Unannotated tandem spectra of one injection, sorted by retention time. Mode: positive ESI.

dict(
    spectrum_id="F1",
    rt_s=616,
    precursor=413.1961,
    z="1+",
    peaks=[
    (81.0280, 29),
    (95.0770, 14),
    (107.0850, 15),
    (110.9850, 24),
    (119.1080, 34),
    (129.0100, 24),
    (133.0840, 100),
    (135.1270, 25),
    (143.0550, 14),
    (202.0571, 32),
    (203.0560, 15),
    (223.0671, 17),
    (239.0381, 14),
    (251.0610, 22),
    (267.1230, 29),
    (300.9761, 33),
    (353.2740, 17),
    (395.2301, 22)
]
)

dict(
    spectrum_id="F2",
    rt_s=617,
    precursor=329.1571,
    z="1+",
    peaks=[
    (85.0170, 6),
    (95.0050, 4),
    (98.9790, 100),
    (123.0210, 11),
    (129.0400, 4),
    (137.0201, 6),
    (174.8470, 9),
    (181.0820, 6),
    (183.0640, 4),
    (195.0361, 4),
    (197.0121, 7),
    (222.1331, 12),
    (239.0120, 8),
    (240.1651, 15),
    (255.1230, 12),
    (269.1400, 5),
    (311.2141, 9)
]
)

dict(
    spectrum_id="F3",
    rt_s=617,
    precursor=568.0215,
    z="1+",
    peaks=[
    (84.0490, 8),
    (123.1300, 30),
    (202.0591, 44),
    (285.2220, 28),
    (285.7990, 8),
    (325.8300, 6),
    (384.6920, 13),
    (385.3101, 16),
    (411.9090, 8),
    (412.2450, 6),
    (425.7200, 10),
    (426.2470, 19),
    (426.8170, 27),
    (485.1761, 16),
    (486.3441, 7),
    (526.8730, 100),
    (527.4691, 20),
    (533.1480, 6)
]
)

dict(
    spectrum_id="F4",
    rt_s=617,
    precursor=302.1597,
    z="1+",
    peaks=[
    (54.9520, 10),
    (57.0020, 13),
    (57.9920, 9),
    (61.8941, 8),
    (69.0300, 7),
    (81.0750, 17),
    (85.0560, 7),
    (93.0471, 7),
    (95.0821, 9),
    (99.0611, 70),
    (102.0700, 100),
    (123.1310, 50),
    (161.9530, 11),
    (200.9930, 18),
    (202.0871, 42),
    (213.1220, 7),
    (256.0750, 7),
    (284.1480, 11)
]
)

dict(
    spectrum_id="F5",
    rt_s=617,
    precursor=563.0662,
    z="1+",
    peaks=[
    (84.0640, 56),
    (119.1230, 27),
    (123.0780, 100),
    (136.9660, 38),
    (149.0010, 31),
    (167.1040, 46),
    (244.9610, 25),
    (328.0310, 41),
    (335.0401, 31),
    (343.8350, 41),
    (345.0940, 27),
    (356.8771, 27),
    (433.1521, 27),
    (463.3990, 56),
    (489.0470, 39),
    (491.7680, 28),
    (503.3030, 33),
    (522.2271, 28)
]
)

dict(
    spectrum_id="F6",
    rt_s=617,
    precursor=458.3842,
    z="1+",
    peaks=[
    (56.8930, 12),
    (109.0260, 32),
    (123.1480, 36),
    (127.1190, 100),
    (152.9700, 12),
    (181.0160, 43),
    (185.1520, 12),
    (198.9360, 15),
    (202.0421, 21),
    (203.1080, 70),
    (209.1821, 18),
    (214.1110, 11),
    (241.1770, 12),
    (258.3150, 20),
    (284.3140, 12),
    (398.0680, 12),
    (428.5051, 11),
    (440.3051, 23)
]
)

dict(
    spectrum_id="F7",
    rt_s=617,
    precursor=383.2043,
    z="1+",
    peaks=[
    (81.0581, 27),
    (121.0050, 33),
    (122.9760, 100),
    (135.1360, 23),
    (137.0410, 40),
    (164.9950, 21),
    (184.0751, 39),
    (197.1081, 37),
    (201.9881, 25),
    (202.8730, 32),
    (203.1800, 42),
    (219.1281, 22),
    (249.0550, 26),
    (252.9151, 25),
    (323.1430, 36),
    (327.0421, 35),
    (364.9550, 22),
    (365.3091, 26)
]
)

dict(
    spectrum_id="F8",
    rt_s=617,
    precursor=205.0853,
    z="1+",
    peaks=[
    (164.0540, 35),
    (164.9711, 100)
]
)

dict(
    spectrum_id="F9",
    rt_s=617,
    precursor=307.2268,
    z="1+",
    peaks=[
    (56.9700, 39),
    (81.1090, 37),
    (95.0360, 32),
    (109.0140, 57),
    (111.1380, 30),
    (121.0380, 79),
    (123.0780, 57),
    (135.0961, 25),
    (149.0501, 46),
    (163.0700, 51),
    (165.0430, 64),
    (202.2461, 26),
    (229.1020, 32),
    (233.2750, 34),
    (247.0770, 32),
    (264.9710, 28),
    (271.1950, 53),
    (289.2380, 100)
]
)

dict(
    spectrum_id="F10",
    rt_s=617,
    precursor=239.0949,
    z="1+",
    peaks=[
    (54.9800, 17),
    (56.9090, 27),
    (68.9810, 27),
    (72.9990, 28),
    (80.9480, 11),
    (83.0981, 12),
    (90.9510, 20),
    (92.0700, 15),
    (93.0970, 13),
    (104.9900, 17),
    (111.0610, 36),
    (122.9800, 24),
    (123.9230, 12),
    (125.0501, 15),
    (135.1390, 12),
    (138.0751, 13),
    (194.0850, 30),
    (222.0550, 100)
]
)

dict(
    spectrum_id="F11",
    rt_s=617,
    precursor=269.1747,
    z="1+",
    peaks=[
    (54.9261, 25),
    (56.9940, 21),
    (68.9880, 14),
    (70.9770, 10),
    (81.0171, 12),
    (83.0701, 10),
    (85.0860, 10),
    (95.0790, 10),
    (97.0830, 12),
    (99.0480, 100),
    (109.0861, 14),
    (121.0490, 12),
    (135.0250, 10),
    (165.1300, 9),
    (209.0720, 10),
    (213.1060, 13),
    (223.0701, 8),
    (251.0961, 17)
]
)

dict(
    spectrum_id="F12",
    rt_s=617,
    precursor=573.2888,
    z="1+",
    peaks=[
    (123.0021, 100),
    (136.9191, 52),
    (184.1380, 28),
    (201.9181, 29),
    (216.2750, 49),
    (225.1341, 29),
    (236.9650, 38),
    (284.0550, 29),
    (284.9990, 52),
    (295.2260, 30),
    (325.7800, 75),
    (383.1370, 26),
    (406.7431, 33),
    (477.6520, 72),
    (485.3700, 25),
    (501.3161, 28),
    (555.1960, 30),
    (555.5831, 25)
]
)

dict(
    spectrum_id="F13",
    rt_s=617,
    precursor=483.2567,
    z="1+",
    peaks=[
    (100.0410, 4),
    (102.1260, 10),
    (119.0051, 5),
    (123.0370, 13),
    (138.9831, 4),
    (180.9661, 5),
    (182.1860, 8),
    (183.9600, 5),
    (202.1371, 7),
    (234.1630, 4),
    (236.9440, 7),
    (284.7640, 12),
    (300.2761, 4),
    (341.7210, 4),
    (409.1280, 8),
    (423.3470, 4),
    (465.2610, 15),
    (483.2540, 100)
]
)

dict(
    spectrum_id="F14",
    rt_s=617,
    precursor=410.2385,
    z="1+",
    peaks=[
    (80.9730, 25),
    (84.1000, 25),
    (86.0911, 19),
    (99.0650, 29),
    (102.0660, 30),
    (123.0741, 88),
    (143.0831, 46),
    (184.1330, 19),
    (202.1420, 100),
    (215.1071, 23),
    (228.9211, 43),
    (230.0680, 57),
    (245.1250, 32),
    (271.0261, 25),
    (272.0560, 84),
    (332.3491, 26),
    (346.3411, 19),
    (357.2151, 22)
]
)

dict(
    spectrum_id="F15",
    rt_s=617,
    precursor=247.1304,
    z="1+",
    peaks=[
    (56.9670, 16),
    (58.9570, 11),
    (81.0690, 11),
    (95.0051, 11),
    (109.1121, 16),
    (115.0090, 13),
    (118.9850, 12),
    (132.9721, 10),
    (135.0160, 10),
    (144.9910, 14),
    (149.0140, 17),
    (159.0580, 19),
    (163.0511, 14),
    (173.0770, 9),
    (205.1410, 12),
    (219.1760, 12),
    (229.0740, 30),
    (247.1280, 100)
]
)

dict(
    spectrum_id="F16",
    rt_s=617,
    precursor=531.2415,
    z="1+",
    peaks=[
    (80.9341, 14),
    (102.0860, 18),
    (123.0810, 100),
    (137.0561, 54),
    (179.1370, 19),
    (181.0711, 16),
    (197.0381, 22),
    (202.0151, 22),
    (211.0740, 36),
    (216.2010, 15),
    (253.2010, 22),
    (255.0300, 14),
    (284.8540, 22),
    (285.1800, 18),
    (327.9090, 14),
    (394.7841, 19),
    (400.9500, 15),
    (513.0230, 17)
]
)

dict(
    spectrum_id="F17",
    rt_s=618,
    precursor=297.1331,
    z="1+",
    peaks=[
    (54.9001, 6),
    (57.0021, 7),
    (68.9461, 6),
    (73.0220, 9),
    (80.9740, 7),
    (83.0520, 5),
    (91.0120, 11),
    (93.0660, 5),
    (107.0981, 5),
    (133.0300, 100),
    (165.0040, 21),
    (225.0010, 11),
    (226.0461, 8),
    (227.0630, 46),
    (228.9870, 7),
    (279.2520, 6),
    (281.2101, 5),
    (283.1090, 7)
]
)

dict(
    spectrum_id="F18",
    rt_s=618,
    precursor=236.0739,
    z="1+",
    peaks=[
    (55.9161, 13),
    (56.9860, 74),
    (57.9250, 19),
    (58.9670, 9),
    (95.0591, 51),
    (104.1361, 16),
    (105.0590, 13),
    (107.0331, 9),
    (133.0321, 8),
    (140.9880, 50),
    (143.0311, 8),
    (148.1510, 7),
    (176.0970, 8),
    (179.0390, 18),
    (180.1330, 70),
    (208.2410, 11),
    (218.2650, 11),
    (219.1060, 100)
]
)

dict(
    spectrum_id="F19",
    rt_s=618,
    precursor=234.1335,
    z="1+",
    peaks=[
    (44.9361, 16),
    (54.9500, 12),
    (83.0300, 14),
    (89.0050, 7),
    (92.9851, 6),
    (101.1001, 9),
    (111.1210, 39),
    (119.0010, 9),
    (122.1130, 8),
    (129.0631, 10),
    (136.8930, 9),
    (154.9521, 43),
    (173.0831, 100),
    (188.0211, 8),
    (199.0810, 10),
    (206.2030, 10),
    (216.2001, 6),
    (217.1050, 80)
]
)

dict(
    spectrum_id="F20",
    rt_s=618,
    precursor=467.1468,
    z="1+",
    peaks=[
    (123.0360, 9),
    (180.9130, 5),
    (182.0130, 4),
    (184.1471, 6),
    (338.1260, 12),
    (355.0050, 8),
    (393.0721, 29),
    (394.1201, 100),
    (407.1681, 5),
    (411.0770, 24),
    (414.2600, 13),
    (431.4120, 5),
    (449.1780, 6),
    (450.0930, 23)
]
)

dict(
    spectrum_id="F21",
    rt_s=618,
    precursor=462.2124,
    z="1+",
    peaks=[
    (72.9891, 10),
    (91.0230, 11),
    (119.0250, 6),
    (133.0490, 9),
    (147.0640, 6),
    (149.0370, 11),
    (167.0220, 9),
    (225.0850, 6),
    (340.9550, 16),
    (358.9190, 100),
    (429.0710, 35),
    (445.0670, 5)
]
)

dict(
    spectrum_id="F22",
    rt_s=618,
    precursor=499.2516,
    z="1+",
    peaks=[
    (84.0270, 20),
    (102.0460, 36),
    (121.0441, 24),
    (123.1411, 100),
    (177.0191, 21),
    (179.0700, 28),
    (181.1811, 25),
    (197.1631, 20),
    (202.0851, 63),
    (216.0960, 45),
    (237.1321, 25),
    (251.0400, 19),
    (284.6931, 20),
    (285.1020, 26),
    (309.2300, 24),
    (335.1620, 28),
    (392.3300, 21),
    (395.1690, 21)
]
)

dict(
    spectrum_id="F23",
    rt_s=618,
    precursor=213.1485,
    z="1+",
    peaks=[
    (54.9481, 19),
    (56.9671, 39),
    (68.9510, 34),
    (81.0570, 18),
    (83.0601, 18),
    (95.1120, 15),
    (98.9680, 25),
    (106.9470, 13),
    (109.0330, 15),
    (111.0150, 14),
    (121.0550, 15),
    (131.0460, 100),
    (141.1690, 14),
    (146.9760, 20),
    (149.1680, 21),
    (156.9770, 30),
    (171.0230, 15),
    (195.1620, 15)
]
)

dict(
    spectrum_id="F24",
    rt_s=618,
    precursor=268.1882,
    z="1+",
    peaks=[
    (56.9600, 37),
    (67.0650, 15),
    (70.9770, 15),
    (80.9800, 33),
    (82.9500, 17),
    (89.0521, 15),
    (95.0470, 15),
    (109.1091, 25),
    (121.0921, 21),
    (123.1530, 28),
    (133.0211, 40),
    (134.0980, 23),
    (149.9940, 18),
    (173.9520, 15),
    (177.0651, 27),
    (212.0231, 23),
    (222.1031, 21),
    (250.0720, 100)
]
)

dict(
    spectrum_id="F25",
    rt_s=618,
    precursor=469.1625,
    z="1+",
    peaks=[
    (102.0650, 14),
    (123.1370, 16),
    (133.0500, 24),
    (168.1270, 14),
    (184.0381, 9),
    (210.1240, 8),
    (242.9940, 6),
    (319.0291, 39),
    (347.1601, 13),
    (369.2191, 8),
    (371.3021, 6),
    (395.3091, 7),
    (422.0600, 22),
    (423.1931, 65),
    (439.1320, 15),
    (451.1890, 100),
    (451.9870, 93),
    (452.3400, 89)
]
)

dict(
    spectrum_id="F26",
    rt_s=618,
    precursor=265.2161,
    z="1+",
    peaks=[
    (56.9830, 97),
    (66.9230, 46),
    (69.0030, 66),
    (81.0380, 51),
    (97.0910, 59),
    (107.0610, 53),
    (109.1061, 62),
    (121.0940, 47),
    (123.0970, 68),
    (145.0630, 73),
    (149.0000, 69),
    (158.9940, 51),
    (167.0370, 91),
    (177.0500, 68),
    (219.1590, 58),
    (223.0900, 100),
    (229.2220, 59),
    (247.3041, 49)
]
)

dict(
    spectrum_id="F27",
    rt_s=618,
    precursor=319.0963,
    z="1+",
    peaks=[
    (74.9640, 13),
    (81.0380, 13),
    (83.0850, 12),
    (84.0270, 18),
    (98.9771, 83),
    (108.9920, 25),
    (120.9621, 100),
    (123.0160, 17),
    (135.0240, 14),
    (144.9740, 21),
    (164.9741, 11),
    (202.0900, 22),
    (225.0610, 43),
    (231.0320, 12),
    (259.1570, 19),
    (261.1951, 12),
    (273.1870, 14),
    (301.0400, 24)
]
)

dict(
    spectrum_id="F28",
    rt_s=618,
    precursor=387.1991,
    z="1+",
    peaks=[
    (73.0740, 21),
    (91.0860, 20),
    (123.0680, 17),
    (148.9631, 18),
    (150.9530, 13),
    (167.0630, 18),
    (197.0231, 11),
    (221.1250, 28),
    (222.9881, 33),
    (225.0100, 53),
    (226.0070, 22),
    (226.9540, 100),
    (239.0840, 36),
    (240.0161, 16),
    (241.0441, 45),
    (255.1051, 12),
    (297.0360, 18),
    (300.9601, 28)
]
)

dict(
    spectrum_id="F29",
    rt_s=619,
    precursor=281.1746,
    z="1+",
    peaks=[
    (57.0170, 38),
    (69.0280, 19),
    (72.9430, 37),
    (81.0451, 19),
    (83.0981, 21),
    (91.0651, 32),
    (109.0910, 26),
    (117.0810, 100),
    (123.0121, 23),
    (133.0800, 20),
    (149.0000, 18),
    (150.0070, 18),
    (151.0470, 25),
    (163.0361, 57),
    (164.0110, 42),
    (165.1070, 61),
    (265.1050, 31),
    (266.9590, 74)
]
)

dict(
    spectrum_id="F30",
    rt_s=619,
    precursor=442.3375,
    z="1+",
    peaks=[
    (59.0051, 66),
    (84.0680, 29),
    (99.1150, 90),
    (102.1050, 100),
    (124.1300, 28),
    (143.1471, 27),
    (165.1000, 28),
    (184.0510, 36),
    (202.1691, 75),
    (203.1371, 29),
    (216.0571, 93),
    (217.0531, 26),
    (228.2370, 42),
    (284.0870, 29),
    (284.8890, 43),
    (334.7231, 41),
    (335.2980, 72),
    (353.0700, 49)
]
)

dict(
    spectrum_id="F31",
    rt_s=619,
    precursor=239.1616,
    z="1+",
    peaks=[
    (56.9560, 31),
    (69.0200, 10),
    (72.9741, 39),
    (81.0810, 12),
    (83.0250, 10),
    (89.0190, 20),
    (91.0450, 48),
    (95.0920, 11),
    (105.0290, 22),
    (109.0620, 12),
    (123.0690, 13),
    (133.0180, 23),
    (162.9601, 9),
    (164.9330, 13),
    (179.0160, 20),
    (193.0170, 15),
    (210.9880, 9),
    (221.0500, 100)
]
)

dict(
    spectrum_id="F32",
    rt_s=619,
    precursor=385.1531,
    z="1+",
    peaks=[
    (73.0590, 30),
    (123.0470, 17),
    (148.9850, 32),
    (150.9221, 21),
    (166.9900, 31),
    (221.0791, 28),
    (223.1320, 37),
    (225.0990, 82),
    (226.0370, 26),
    (226.9810, 100),
    (229.0121, 18),
    (239.0381, 31),
    (240.0950, 18),
    (241.0650, 53),
    (297.1540, 33),
    (298.9171, 26),
    (300.9800, 50),
    (369.2390, 17)
]
)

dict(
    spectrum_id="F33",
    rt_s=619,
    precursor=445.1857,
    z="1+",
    peaks=[
    (71.0680, 6),
    (72.9741, 25),
    (91.1160, 22),
    (119.1241, 14),
    (133.0320, 24),
    (139.1071, 6),
    (146.9580, 5),
    (149.0980, 31),
    (167.0401, 18),
    (185.1340, 13),
    (203.1260, 44),
    (204.0820, 26),
    (223.0640, 8),
    (225.0190, 7),
    (239.0740, 6),
    (325.1060, 9),
    (341.0050, 23),
    (358.9870, 100)
]
)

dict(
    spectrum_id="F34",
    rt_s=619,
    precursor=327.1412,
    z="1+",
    peaks=[
    (57.0131, 7),
    (81.0210, 5),
    (85.0171, 6),
    (95.1160, 11),
    (98.9400, 100),
    (121.0150, 9),
    (123.0480, 11),
    (137.0640, 6),
    (152.9691, 13),
    (163.0320, 6),
    (163.9900, 5),
    (174.9620, 14),
    (215.1800, 7),
    (229.0070, 8),
    (233.0211, 25),
    (251.0680, 14),
    (253.1351, 8),
    (309.0970, 7)
]
)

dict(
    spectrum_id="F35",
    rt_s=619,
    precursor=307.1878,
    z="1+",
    peaks=[
    (56.9350, 57),
    (68.9860, 53),
    (81.0000, 58),
    (85.0400, 70),
    (95.1230, 53),
    (121.0141, 100),
    (123.0691, 100),
    (149.0681, 49),
    (163.1091, 56),
    (165.0430, 75),
    (189.1281, 54),
    (205.1590, 60),
    (213.0811, 48),
    (229.0991, 53),
    (243.1071, 85),
    (247.1120, 85),
    (249.0090, 52),
    (260.9500, 56)
]
)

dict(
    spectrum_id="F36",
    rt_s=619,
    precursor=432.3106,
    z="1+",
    peaks=[
    (107.0981, 9),
    (117.0140, 7),
    (119.1111, 100),
    (120.0711, 29),
    (123.1200, 8),
    (129.0410, 4),
    (133.0740, 8),
    (135.0560, 39),
    (136.0561, 13),
    (149.1160, 5),
    (201.2360, 5),
    (202.0730, 10),
    (215.1220, 7),
    (284.8090, 5),
    (339.2090, 15),
    (414.1870, 29),
    (415.0980, 5),
    (432.3110, 22)
]
)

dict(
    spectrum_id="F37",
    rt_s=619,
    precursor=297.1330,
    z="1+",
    peaks=[
    (71.0381, 13),
    (72.8950, 17),
    (81.1081, 32),
    (93.1040, 13),
    (109.1280, 13),
    (123.0940, 14),
    (133.0130, 75),
    (134.0040, 100),
    (165.1120, 19),
    (165.9111, 24),
    (167.1371, 20),
    (216.1420, 13),
    (224.9060, 13),
    (226.1080, 26),
    (227.0571, 32),
    (228.0630, 64),
    (282.0920, 15),
    (284.0260, 16)
]
)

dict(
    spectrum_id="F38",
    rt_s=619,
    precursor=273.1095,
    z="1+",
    peaks=[
    (56.9750, 26),
    (69.0400, 21),
    (81.0311, 30),
    (95.0640, 24),
    (106.9650, 25),
    (121.0050, 23),
    (133.1671, 20),
    (134.9751, 31),
    (145.0800, 19),
    (147.1021, 23),
    (173.1670, 18),
    (174.9650, 20),
    (196.1580, 26),
    (197.1170, 30),
    (199.0380, 23),
    (214.9710, 33),
    (227.1840, 21),
    (255.1660, 100)
]
)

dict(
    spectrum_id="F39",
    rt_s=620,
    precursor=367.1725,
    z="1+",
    peaks=[
    (84.0660, 5),
    (101.9640, 5),
    (109.0741, 4),
    (120.9670, 7),
    (123.0320, 8),
    (202.0990, 9),
    (203.0361, 100),
    (225.9810, 12),
    (244.0380, 20),
    (307.2240, 6),
    (349.2141, 8)
]
)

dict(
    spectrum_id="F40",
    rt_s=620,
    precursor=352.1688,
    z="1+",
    peaks=[
    (54.9651, 5),
    (56.9360, 4),
    (81.1121, 5),
    (84.0181, 4),
    (99.0540, 100),
    (102.0660, 12),
    (123.1261, 15),
    (124.1370, 4),
    (143.0731, 8),
    (184.1200, 6),
    (202.0540, 10),
    (203.1270, 5),
    (212.0580, 18),
    (229.0331, 4)
]
)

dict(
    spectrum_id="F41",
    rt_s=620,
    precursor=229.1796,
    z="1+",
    peaks=[
    (55.0240, 8),
    (69.0620, 15),
    (80.9930, 5),
    (83.0360, 5),
    (88.0250, 4),
    (95.1310, 7),
    (96.9980, 4),
    (100.0291, 100),
    (108.0721, 13),
    (114.0700, 11),
    (115.0940, 9)
]
)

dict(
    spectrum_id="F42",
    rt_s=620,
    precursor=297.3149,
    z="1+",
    peaks=[
    (54.9971, 13),
    (56.9570, 7),
    (68.9930, 5),
    (73.0350, 6),
    (81.1010, 11),
    (83.0260, 5),
    (91.0270, 11),
    (93.0440, 4),
    (95.0680, 4),
    (105.0990, 5),
    (132.9480, 100),
    (165.0240, 22),
    (225.0130, 15),
    (226.0270, 6),
    (226.9890, 38),
    (229.0030, 7),
    (279.1581, 5),
    (282.9360, 5)
]
)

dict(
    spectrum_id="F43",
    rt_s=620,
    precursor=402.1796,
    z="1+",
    peaks=[
    (56.9901, 39),
    (71.1001, 56),
    (81.0510, 51),
    (99.0570, 39),
    (123.1350, 69),
    (149.0481, 59),
    (151.0280, 46),
    (167.0141, 38),
    (222.9551, 35),
    (227.0121, 69),
    (228.1720, 44),
    (239.0151, 35),
    (240.0021, 58),
    (241.0841, 44),
    (242.0550, 52),
    (298.2220, 100),
    (302.2080, 77),
    (387.0981, 69)
]
)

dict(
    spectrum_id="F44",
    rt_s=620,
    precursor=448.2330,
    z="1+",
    peaks=[
    (68.9090, 10),
    (71.0480, 9),
    (91.0681, 10),
    (99.0100, 21),
    (111.1400, 8),
    (117.0291, 11),
    (119.0370, 100),
    (120.0250, 24),
    (129.0020, 15),
    (133.0461, 81),
    (134.0060, 47),
    (135.0791, 51),
    (149.1000, 45),
    (150.0500, 14),
    (150.9300, 25),
    (285.2010, 9),
    (360.9890, 9),
    (361.9820, 16)
]
)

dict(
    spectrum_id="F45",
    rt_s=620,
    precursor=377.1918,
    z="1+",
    peaks=[
    (54.9751, 26),
    (56.0330, 80),
    (81.0670, 21),
    (82.9630, 22),
    (83.9250, 64),
    (86.0650, 38),
    (107.0320, 22),
    (115.0510, 29),
    (122.1291, 37),
    (123.1340, 100),
    (125.0430, 56),
    (170.0250, 17),
    (184.1150, 19),
    (202.0410, 17),
    (234.1821, 54),
    (317.1201, 24),
    (335.1460, 54),
    (359.2000, 28)
]
)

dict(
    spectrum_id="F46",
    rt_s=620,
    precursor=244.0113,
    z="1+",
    peaks=[
    (54.9511, 78),
    (73.0121, 24),
    (81.0380, 4),
    (83.0311, 100),
    (84.9900, 15),
    (95.1000, 4),
    (97.0751, 6),
    (102.0690, 6),
    (102.9530, 5),
    (107.1070, 4),
    (111.9750, 6),
    (157.8931, 5),
    (159.9330, 21),
    (215.9990, 9),
    (226.2420, 21)
]
)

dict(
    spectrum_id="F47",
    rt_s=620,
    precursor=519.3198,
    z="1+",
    peaks=[
    (100.0490, 7),
    (102.0780, 100),
    (123.0190, 19),
    (136.0220, 13),
    (149.1010, 9),
    (166.9871, 9),
    (184.0980, 12),
    (221.0540, 9),
    (223.1500, 8),
    (281.1230, 8),
    (299.0560, 33),
    (333.0191, 8),
    (344.9810, 10),
    (419.2990, 28),
    (451.1351, 8),
    (453.3281, 8),
    (456.3550, 17),
    (483.3800, 55)
]
)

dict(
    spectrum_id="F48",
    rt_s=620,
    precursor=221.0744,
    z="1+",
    peaks=[
    (57.0271, 7),
    (73.0141, 100),
    (90.9840, 99),
    (95.0600, 6),
    (133.0570, 5),
    (137.0400, 8),
    (161.0540, 7),
    (163.9940, 9),
    (165.0040, 13),
    (179.0180, 8),
    (193.1300, 4)
]
)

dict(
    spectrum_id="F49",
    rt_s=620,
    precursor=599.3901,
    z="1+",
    peaks=[
    (81.0251, 23),
    (83.9880, 25),
    (101.1300, 29),
    (123.0640, 59),
    (184.1550, 72),
    (202.1240, 55),
    (246.1000, 100),
    (334.7391, 31),
    (375.8330, 21),
    (406.4240, 32),
    (447.8250, 68),
    (476.1051, 37),
    (485.2491, 21),
    (498.3770, 43),
    (534.8120, 27),
    (548.2531, 23),
    (567.4360, 19),
    (580.2020, 19)
]
)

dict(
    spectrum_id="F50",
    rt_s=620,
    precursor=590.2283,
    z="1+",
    peaks=[
    (142.0730, 100),
    (449.2260, 7)
]
)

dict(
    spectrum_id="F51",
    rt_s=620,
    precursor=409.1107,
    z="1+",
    peaks=[
    (81.0431, 23),
    (84.9821, 23),
    (101.0311, 29),
    (123.0851, 56),
    (193.0681, 35),
    (202.0161, 24),
    (228.9380, 98),
    (236.9841, 18),
    (245.0911, 25),
    (271.1020, 100),
    (279.1241, 21),
    (328.2371, 19),
    (335.0950, 28),
    (349.1390, 43),
    (350.9110, 18),
    (375.8651, 21),
    (381.0470, 19),
    (391.0560, 36)
]
)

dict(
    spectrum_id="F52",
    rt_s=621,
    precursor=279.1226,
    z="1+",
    peaks=[
    (56.9821, 13),
    (58.9840, 5),
    (87.0410, 5),
    (149.0401, 100),
    (219.0750, 5)
]
)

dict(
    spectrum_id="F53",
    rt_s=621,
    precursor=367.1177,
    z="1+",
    peaks=[
    (81.0260, 4),
    (84.0290, 7),
    (102.1380, 5),
    (123.0360, 10),
    (202.1270, 4),
    (203.0311, 100),
    (226.0300, 28),
    (243.2751, 5),
    (243.9921, 44),
    (262.0500, 5),
    (307.2600, 5)
]
)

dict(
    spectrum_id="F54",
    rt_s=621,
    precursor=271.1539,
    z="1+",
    peaks=[
    (54.9281, 41),
    (56.9690, 50),
    (81.0161, 45),
    (83.0860, 39),
    (88.0581, 48),
    (99.1300, 45),
    (121.1400, 49),
    (130.0290, 75),
    (133.0250, 40),
    (142.0901, 96),
    (144.9610, 38),
    (169.1051, 63),
    (171.1560, 47),
    (197.1210, 89),
    (211.1890, 42),
    (225.1490, 47),
    (229.0611, 74),
    (253.1190, 100)
]
)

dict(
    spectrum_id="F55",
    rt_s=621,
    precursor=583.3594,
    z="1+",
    peaks=[
    (83.9961, 15),
    (102.0801, 44),
    (123.1021, 48),
    (184.1111, 23),
    (202.0300, 28),
    (216.1181, 70),
    (284.1480, 16),
    (284.6880, 36),
    (298.0781, 29),
    (325.7621, 22),
    (334.6880, 45),
    (375.6870, 48),
    (432.8730, 44),
    (476.3120, 100),
    (485.3570, 27),
    (499.3751, 14),
    (533.3181, 21),
    (567.3560, 13)
]
)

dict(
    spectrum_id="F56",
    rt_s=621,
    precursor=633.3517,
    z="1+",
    peaks=[
    (84.0521, 17),
    (123.0520, 63),
    (145.1180, 12),
    (202.1561, 75),
    (216.1420, 100),
    (284.0700, 18),
    (285.2151, 25),
    (325.9640, 15),
    (383.2870, 18),
    (384.7431, 13),
    (391.8340, 16),
    (419.2410, 58),
    (426.2850, 13),
    (453.2191, 26),
    (485.3530, 18),
    (526.3720, 27),
    (533.2430, 30),
    (597.1551, 16)
]
)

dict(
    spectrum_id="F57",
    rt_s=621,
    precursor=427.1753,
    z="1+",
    peaks=[
    (56.9781, 9),
    (71.0850, 14),
    (81.0900, 4),
    (121.1050, 13),
    (139.1001, 29),
    (185.1380, 31),
    (203.1151, 100)
]
)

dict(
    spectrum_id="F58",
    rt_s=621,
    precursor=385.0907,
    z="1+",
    peaks=[
    (73.0561, 14),
    (91.0450, 14),
    (99.0471, 12),
    (102.0731, 19),
    (123.1151, 15),
    (149.0190, 19),
    (167.0141, 15),
    (184.1741, 6),
    (202.1950, 14),
    (221.0520, 38),
    (225.0300, 100),
    (227.0170, 16),
    (239.0401, 43),
    (281.0670, 5),
    (285.1641, 7),
    (295.0870, 12),
    (299.0500, 25),
    (313.0960, 5)
]
)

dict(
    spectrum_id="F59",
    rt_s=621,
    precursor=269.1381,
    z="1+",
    peaks=[
    (54.9260, 39),
    (57.0050, 31),
    (71.0420, 19),
    (80.9980, 8),
    (99.0721, 100),
    (100.0550, 71),
    (103.0080, 8),
    (111.0340, 8),
    (124.9241, 7),
    (138.0840, 11),
    (158.1161, 24),
    (210.2570, 7),
    (214.0160, 6),
    (224.7870, 6),
    (227.2201, 6),
    (228.1950, 7),
    (252.2070, 9),
    (252.9000, 12)
]
)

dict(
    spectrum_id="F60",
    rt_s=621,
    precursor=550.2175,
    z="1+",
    peaks=[
    (73.0210, 27),
    (148.9281, 29),
    (221.0621, 63),
    (222.0480, 53),
    (223.0680, 100),
    (225.1131, 38),
    (226.1120, 39),
    (226.9310, 32),
    (228.0380, 38),
    (238.9830, 66),
    (240.1080, 84),
    (241.0520, 87),
    (242.1210, 43),
    (298.0410, 37),
    (300.1371, 48),
    (301.1171, 32),
    (302.1390, 36),
    (372.1630, 58)
]
)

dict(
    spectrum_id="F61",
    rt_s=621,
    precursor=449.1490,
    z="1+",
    peaks=[
    (119.1461, 5),
    (337.1041, 75),
    (393.0710, 100)
]
)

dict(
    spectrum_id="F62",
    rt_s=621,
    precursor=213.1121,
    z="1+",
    peaks=[
    (55.0490, 33),
    (56.9460, 30),
    (69.0281, 58),
    (80.9060, 16),
    (83.0641, 22),
    (94.9980, 18),
    (99.0200, 43),
    (121.0650, 22),
    (126.1330, 21),
    (131.1100, 100),
    (138.9881, 15),
    (140.9451, 19),
    (143.1850, 17),
    (147.0171, 38),
    (149.1310, 28),
    (157.1880, 18),
    (171.0800, 21),
    (195.0710, 26)
]
)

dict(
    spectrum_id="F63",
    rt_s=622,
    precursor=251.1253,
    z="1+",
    peaks=[
    (56.9421, 14),
    (58.9701, 100),
    (94.9910, 25),
    (97.1220, 5),
    (99.0110, 33),
    (107.0811, 7),
    (109.0730, 5),
    (120.0571, 7),
    (121.1031, 8),
    (123.0841, 7),
    (135.0210, 5),
    (149.0240, 29),
    (163.0571, 9),
    (191.0400, 7),
    (205.1410, 5),
    (209.0850, 7),
    (232.9490, 9),
    (233.2570, 9)
]
)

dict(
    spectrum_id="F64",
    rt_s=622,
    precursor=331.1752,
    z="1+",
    peaks=[
    (54.9810, 12),
    (81.0070, 12),
    (97.0220, 5),
    (98.9940, 100),
    (115.1371, 7),
    (121.0301, 9),
    (143.0601, 7),
    (165.0130, 7),
    (174.9370, 5),
    (176.9461, 7),
    (200.9930, 5),
    (202.9150, 6),
    (215.0450, 7),
    (228.9331, 14),
    (257.1581, 5),
    (270.9300, 18),
    (271.2970, 11),
    (313.2191, 8)
]
)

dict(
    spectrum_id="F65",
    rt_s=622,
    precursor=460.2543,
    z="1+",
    peaks=[
    (119.1341, 42),
    (123.0600, 69),
    (148.9990, 53),
    (158.9730, 26),
    (167.0551, 56),
    (168.0260, 27),
    (216.1440, 63),
    (221.0380, 45),
    (222.0890, 38),
    (225.0130, 62),
    (225.9920, 45),
    (239.0430, 66),
    (240.0101, 51),
    (246.1430, 100),
    (284.9290, 26),
    (299.0880, 38),
    (299.9970, 76),
    (360.1430, 47)
]
)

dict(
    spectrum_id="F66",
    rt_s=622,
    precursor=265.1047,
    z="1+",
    peaks=[
    (56.9371, 100),
    (69.0480, 66),
    (80.9970, 43),
    (98.9690, 50),
    (107.0761, 57),
    (108.9970, 78),
    (120.9780, 49),
    (123.0850, 60),
    (137.0950, 52),
    (145.0300, 64),
    (149.0430, 77),
    (164.9790, 52),
    (167.0200, 93),
    (177.0760, 44),
    (205.0780, 47),
    (222.9200, 99),
    (229.1021, 50),
    (237.0780, 44)
]
)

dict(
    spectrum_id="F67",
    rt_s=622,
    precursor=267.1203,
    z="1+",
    peaks=[
    (56.9081, 100),
    (69.0400, 40),
    (71.0360, 42),
    (84.9600, 47),
    (95.0800, 51),
    (98.9771, 33),
    (107.0501, 29),
    (109.1251, 61),
    (111.1460, 29),
    (121.0800, 31),
    (123.0240, 59),
    (133.0211, 41),
    (137.1020, 37),
    (147.1020, 35),
    (149.0030, 46),
    (193.1450, 37),
    (225.1990, 50),
    (249.1060, 52)
]
)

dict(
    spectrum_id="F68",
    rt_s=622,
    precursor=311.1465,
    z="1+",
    peaks=[
    (56.9540, 6),
    (72.9910, 22),
    (91.0620, 19),
    (123.0570, 6),
    (147.0641, 5),
    (209.1021, 4),
    (221.0840, 84),
    (223.1081, 6),
    (225.0280, 37),
    (226.9830, 5),
    (238.9971, 100),
    (292.9550, 6)
]
)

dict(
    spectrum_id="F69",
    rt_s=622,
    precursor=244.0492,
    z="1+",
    peaks=[
    (54.9701, 85),
    (56.9951, 10),
    (68.9970, 12),
    (72.9940, 24),
    (81.0900, 12),
    (83.0770, 100),
    (84.9400, 20),
    (95.0380, 9),
    (97.0770, 14),
    (111.9960, 9),
    (120.9590, 8),
    (159.9590, 27),
    (163.0690, 19),
    (180.2020, 37),
    (181.1500, 8),
    (198.1921, 8),
    (215.9510, 14),
    (226.1420, 47)
]
)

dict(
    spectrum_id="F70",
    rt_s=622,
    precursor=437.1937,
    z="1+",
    peaks=[
    (81.0261, 28),
    (98.8960, 27),
    (101.9311, 34),
    (123.0951, 100),
    (143.0841, 45),
    (184.2040, 36),
    (194.9461, 17),
    (202.1040, 93),
    (216.0380, 54),
    (228.0810, 18),
    (284.0320, 22),
    (285.2160, 21),
    (324.2570, 17),
    (335.0441, 19),
    (346.1811, 19),
    (365.7320, 29),
    (391.7380, 29),
    (406.8351, 16)
]
)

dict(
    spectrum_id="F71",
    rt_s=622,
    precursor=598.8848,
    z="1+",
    peaks=[
    (83.9540, 49),
    (102.0740, 63),
    (123.1561, 56),
    (184.1591, 25),
    (202.1650, 100),
    (245.9410, 36),
    (285.2160, 51),
    (346.0421, 27),
    (418.9371, 30),
    (426.9480, 24),
    (448.2790, 30),
    (465.3430, 36),
    (468.5010, 28),
    (476.2290, 43),
    (476.7280, 29),
    (503.3850, 30),
    (529.3500, 21),
    (548.7860, 40)
]
)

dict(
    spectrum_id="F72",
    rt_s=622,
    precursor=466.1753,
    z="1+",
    peaks=[
    (336.9991, 17),
    (393.1610, 100),
    (449.1780, 16)
]
)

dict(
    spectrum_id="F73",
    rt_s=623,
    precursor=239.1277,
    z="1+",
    peaks=[
    (54.9150, 9),
    (57.0041, 28),
    (72.9480, 30),
    (80.9690, 11),
    (89.0070, 14),
    (91.0370, 46),
    (95.0791, 14),
    (105.0001, 20),
    (109.1250, 11),
    (121.1140, 11),
    (123.0981, 23),
    (133.1210, 13),
    (137.0990, 12),
    (164.9121, 10),
    (178.9910, 16),
    (193.1360, 17),
    (197.0731, 9),
    (221.0950, 100)
]
)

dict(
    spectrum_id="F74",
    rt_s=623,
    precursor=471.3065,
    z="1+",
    peaks=[
    (102.0370, 100),
    (119.0861, 20),
    (123.0630, 63),
    (133.0810, 36),
    (136.8701, 14),
    (184.0631, 21),
    (185.0590, 16),
    (202.0070, 27),
    (208.9731, 16),
    (216.2421, 12),
    (302.1011, 19),
    (331.2780, 16),
    (341.0551, 22),
    (371.1580, 50),
    (424.3830, 16),
    (452.9680, 18),
    (453.3820, 18),
    (454.2341, 16)
]
)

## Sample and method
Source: Homo sapiens
Acquired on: Orbitrap Eclipse
Preparation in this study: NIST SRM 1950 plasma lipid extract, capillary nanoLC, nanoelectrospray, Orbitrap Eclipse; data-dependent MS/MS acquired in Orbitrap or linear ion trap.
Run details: method: MS/MS in quadrupole linear ion trap; material: plasma (NIST SRM 1950 reference material)
Dataset: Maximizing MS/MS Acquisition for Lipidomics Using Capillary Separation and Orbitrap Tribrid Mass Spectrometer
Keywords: lipidomics, nanoLC, tribrid instrument
